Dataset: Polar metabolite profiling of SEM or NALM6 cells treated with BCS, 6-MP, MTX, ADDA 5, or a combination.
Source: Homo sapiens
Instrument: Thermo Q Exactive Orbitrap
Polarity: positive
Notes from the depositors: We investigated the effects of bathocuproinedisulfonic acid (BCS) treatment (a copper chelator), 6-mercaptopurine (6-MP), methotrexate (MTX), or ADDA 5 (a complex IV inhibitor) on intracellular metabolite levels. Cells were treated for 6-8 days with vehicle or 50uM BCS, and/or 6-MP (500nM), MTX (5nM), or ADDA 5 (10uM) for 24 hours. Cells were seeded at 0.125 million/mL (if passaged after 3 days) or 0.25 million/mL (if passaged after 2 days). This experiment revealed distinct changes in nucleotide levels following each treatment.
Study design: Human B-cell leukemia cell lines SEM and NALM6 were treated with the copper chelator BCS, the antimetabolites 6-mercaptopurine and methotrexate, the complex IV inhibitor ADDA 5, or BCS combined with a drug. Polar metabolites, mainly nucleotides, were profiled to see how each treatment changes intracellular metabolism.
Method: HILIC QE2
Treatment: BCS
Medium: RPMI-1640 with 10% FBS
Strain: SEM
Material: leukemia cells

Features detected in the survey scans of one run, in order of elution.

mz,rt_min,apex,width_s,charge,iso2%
118.082,4.57,1.4e5,13,-,-
279.091,4.57,1.0e5,20,-,-
209.154,4.57,9.7e4,38,-,-
205.086,4.57,9.0e4,46,-,-
202.108,4.59,2.0e5,77,-,-
146.081,4.59,1.5e5,36,-,-
537.192,4.59,1.2e5,98,-,-
284.294,4.59,1.1e5,100,-,-
288.090,4.59,1.0e5,10,-,-
184.097,4.59,9.6e4,62,-,-
215.139,4.59,9.1e4,54,-,-
362.080,4.62,3.1e5,27,-,-
158.190,4.62,2.7e5,40,-,-
271.045,4.62,1.8e5,23,-,-
403.005,4.62,1.6e5,32,-,-
158.118,4.62,1.3e5,22,-,-
167.034,4.62,1.0e5,49,-,-
184.006,4.64,2.2e5,113,-,-
281.140,4.64,1.2e5,78,-,-
327.008,4.64,1.0e5,27,-,-
278.087,4.66,8.8e5,19,-,-
158.045,4.66,4.2e5,13,-,-
576.005,4.66,2.5e5,23,-,-
414.051,4.66,2.1e5,14,-,-
245.095,4.66,2.1e5,40,-,-
202.090,4.69,3.1e5,36,-,-
229.154,4.69,1.1e5,29,-,-
148.087,4.69,9.3e4,9,-,-
354.120,4.71,9.8e4,17,-,-
90.547,4.71,8.8e4,29,-,-
188.055,4.74,1.2e5,20,-,-
165.066,4.76,5.1e5,25,-,-
230.113,4.76,2.5e5,19,-,-
274.092,4.76,1.7e5,33,-,-
396.960,4.76,1.4e5,59,-,-
180.066,4.78,1.0e6,19,1,-
196.108,4.78,1.3e5,16,-,-
253.082,4.78,8.6e4,9,-,-
208.170,4.81,9.7e4,16,-,-
333.082,4.81,9.1e4,13,-,-
320.097,4.81,8.9e4,20,-,-
124.087,4.83,1.7e5,22,-,-
594.030,4.83,1.5e5,16,-,-
140.082,4.83,1.3e5,20,-,-
536.166,4.83,1.2e5,27,-,-
120.068,4.83,1.1e5,9,-,-
808.583,4.83,8.8e4,13,-,-
89.997,4.86,9.7e5,42,-,-
111.081,4.86,7.3e5,10,-,-
232.101,4.86,1.5e5,33,-,-
256.093,4.86,1.5e5,39,-,-
362.973,4.86,1.3e5,97,-,-
274.103,4.86,1.1e5,29,-,-
121.069,4.86,1.1e5,52,-,-
83.060,4.88,7.4e5,9,-,-
572.085,4.88,1.2e5,26,-,-
127.098,4.88,1.1e5,23,-,-
392.091,4.88,1.1e5,36,-,-
114.073,4.88,1.0e5,20,-,-
184.061,4.91,7.3e5,29,-,-
187.180,4.91,4.7e5,14,-,-
152.108,4.91,3.0e5,20,-,-
140.079,4.91,2.6e5,23,-,-
149.060,4.91,2.1e5,16,-,-
98.077,4.91,1.1e5,19,-,-
187.108,4.91,1.1e5,32,-,-
93.070,4.91,9.6e4,19,-,-
123.092,4.91,9.3e4,26,-,-
118.065,4.93,5.3e5,22,-,-
158.090,4.93,3.4e5,19,-,-
91.054,4.93,1.2e5,29,-,-
178.118,4.93,1.1e5,16,-,-
231.097,4.95,1.1e6,38,-,-
111.081,4.95,8.9e5,13,-,-
124.085,4.95,5.5e5,23,-,-
103.054,4.95,2.7e5,20,-,-
199.117,4.95,2.1e5,17,-,-
604.057,4.95,1.8e5,20,-,-
125.098,4.95,1.7e5,16,-,-
131.049,4.95,1.6e5,20,-,-
190.086,4.98,1.3e5,25,-,-
171.103,4.98,1.3e5,23,-,-
217.140,4.98,1.2e5,14,-,-
562.057,4.98,1.1e5,23,-,-
416.013,5.00,5.2e5,9,-,-
320.999,5.00,1.1e5,29,-,-
174.057,5.00,1.1e5,20,-,-
718.573,5.00,9.5e4,25,-,-
154.097,5.00,8.7e4,20,-,-
150.055,5.03,4.3e5,23,-,-
169.061,5.03,2.1e5,22,-,-
183.076,5.05,6.8e5,36,1,-
216.087,5.05,3.7e5,27,-,-
233.113,5.05,1.6e5,51,-,-
317.097,5.05,1.2e5,27,-,-
413.919,5.05,1.0e5,16,-,-
255.043,5.05,9.9e4,17,-,-
544.033,5.07,4.0e5,56,1,-
173.038,5.07,3.2e5,14,-,-
182.045,5.07,2.8e5,39,-,-
142.063,5.07,2.7e5,17,-,-
103.039,5.07,1.8e5,26,-,-
185.056,5.07,1.5e5,42,-,-
414.226,5.07,1.3e5,54,-,-
243.061,5.10,6.9e5,64,-,-
187.071,5.10,2.6e5,26,-,-
206.066,5.10,1.9e5,56,-,-
122.060,5.10,1.8e5,29,-,-
273.119,5.10,1.5e5,25,-,-
413.944,5.12,1.1e5,9,-,-
291.118,5.12,1.1e5,10,-,-
358.368,5.12,8.7e4,22,-,-
417.102,5.15,8.6e4,10,-,-
330.082,5.17,1.3e5,35,-,-
79.021,5.19,8.9e5,153,-,-
352.017,5.19,1.2e5,20,-,-
378.075,5.22,2.7e5,17,-,-
203.074,5.22,2.3e5,23,-,-
85.028,5.24,9.2e4,35,-,-
414.042,5.27,5.6e5,77,-,-
336.092,5.27,1.8e5,20,-,-
174.089,5.27,1.7e5,17,-,-
215.074,5.27,9.5e4,41,-,-
366.075,5.27,9.2e4,22,-,-
89.997,5.29,1.1e6,13,-,-
137.071,5.29,5.3e5,26,-,-
124.039,5.29,1.9e5,19,-,-
814.973,5.29,1.8e5,49,-,-
316.102,5.29,9.0e4,35,-,-
352.017,5.34,1.3e5,20,-,-
414.985,5.36,1.3e5,9,-,-
104.071,5.39,5.8e5,32,-,-
89.995,5.39,4.0e5,17,-,-
200.176,5.39,2.9e5,14,-,-
414.050,5.39,2.7e5,55,-,-
535.091,5.39,1.9e5,23,-,-
413.784,5.39,1.5e5,41,-,-
124.087,5.41,4.8e5,6,-,-
173.129,5.41,1.0e5,45,-,-
289.102,5.41,8.6e4,20,-,-
528.074,5.44,4.4e5,23,1,-
138.122,5.44,1.3e5,22,-,-
130.159,5.48,6.8e5,16,1,-
413.952,5.48,2.0e5,59,-,-
194.091,5.48,1.4e5,16,-,-
339.026,5.48,8.7e4,13,-,-
414.028,5.51,8.5e5,12,-,-
188.055,5.51,5.0e5,22,-,-
247.092,5.51,3.9e5,19,-,-
414.092,5.51,1.3e5,26,-,-
170.045,5.51,9.3e4,23,-,-
285.107,5.56,5.1e5,33,1,-
413.927,5.56,9.1e4,17,-,-
211.071,5.58,5.1e5,23,-,-
414.059,5.58,1.8e5,51,-,-
379.972,5.60,7.9e5,78,-,-
413.968,5.60,6.2e5,77,-,-
193.090,5.60,5.9e5,39,-,-
414.979,5.60,2.3e5,54,-,-
267.097,5.60,1.9e5,17,-,-
413.943,5.60,1.7e5,29,-,-
128.045,5.60,1.4e5,22,-,-
415.978,5.60,1.1e5,12,-,-
395.994,5.60,1.1e5,51,-,-
128.058,5.68,1.1e5,19,-,-
208.169,5.68,8.6e4,13,-,-
380.963,5.70,4.9e5,65,1,-
396.979,5.70,4.0e5,67,-,-
90.108,5.70,3.8e5,75,-,-
417.997,5.70,3.8e5,51,-,-
103.500,5.70,3.2e5,90,-,-
90.218,5.70,1.2e5,62,-,-
252.086,5.70,1.0e5,22,-,-
276.071,5.73,7.9e5,29,1,-
160.043,5.73,1.9e5,12,-,-
414.231,5.73,1.6e5,19,-,-
415.972,5.73,1.5e5,62,-,-
316.102,5.73,1.2e5,38,-,-
172.133,5.73,1.0e5,29,-,-
215.066,5.75,8.1e5,20,1,-
398.976,5.75,4.6e5,13,1,20
140.034,5.75,3.9e5,22,-,-
332.097,5.75,3.4e5,14,-,-
127.050,5.75,3.0e5,13,-,-
403.004,5.75,1.7e5,13,-,-
350.986,5.75,1.6e5,13,-,-
323.087,5.75,1.1e5,22,-,-
153.111,5.75,9.4e4,14,-,-
869.942,5.75,9.4e4,59,-,-
298.103,5.75,8.8e4,16,-,-
192.083,5.75,8.8e4,17,-,-
343.113,5.77,3.4e5,25,-,-
286.055,5.77,2.9e5,16,-,-
246.061,5.77,2.5e5,13,-,-
697.019,5.77,2.5e5,19,-,-
228.134,5.77,1.7e5,22,-,-
380.118,5.77,1.5e5,14,-,-
369.092,5.77,1.5e5,58,-,-
213.123,5.77,1.5e5,13,-,-
529.077,5.77,1.3e5,14,-,-
